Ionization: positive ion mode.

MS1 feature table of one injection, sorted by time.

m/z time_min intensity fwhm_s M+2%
531.452 17.77 3.8e1 4 -
756.706 17.77 3.0e1 4 -
503.426 17.77 2.4e1 3 -
549.510 17.77 5.9e1 4 -
615.552 17.77 5.8e1 4 -
508.480 17.77 5.6e1 6 -
710.653 17.77 5.0e1 3 -
559.488 17.77 4.9e1 7 -
571.478 17.77 4.4e1 4 -
514.524 17.77 3.2e1 7 -
597.488 17.77 2.1e1 5 -
510.492 17.78 7.2e1 7 -
702.666 17.78 7.0e1 12 -
656.600 17.78 6.7e1 5 -
586.526 17.78 6.4e1 6 -
809.839 17.78 3.9e1 3 -
561.504 17.79 5.8e1 11 -
684.623 17.79 5.5e1 3 -
105.955 17.79 3.3e1 7 -
103.507 17.82 7.2e1 2 -
107.959 17.82 6.8e1 2 -
117.960 17.82 4.5e1 3 -
140.955 17.83 6.4e1 4 -
178.988 17.83 4.9e1 3 -
465.783 17.83 3.0e1 3 -
201.974 17.83 5.0e1 3 -
108.963 17.83 3.9e1 3 -
537.715 17.83 2.5e1 4 -
165.982 17.84 6.8e1 7 -
408.786 17.84 5.8e1 4 -
420.783 17.84 5.8e1 4 -
358.804 17.84 5.7e1 5 -
286.889 17.84 3.4e1 4 -
112.960 17.85 5.9e1 4 -
124.958 17.86 2.8e1 7 -
187.957 17.86 2.3e1 9 -
139.464 17.86 1.4e1 4 -
274.859 17.87 7.1e1 5 -
359.807 17.87 2.8e1 5 -
262.857 17.88 3.5e1 3 -
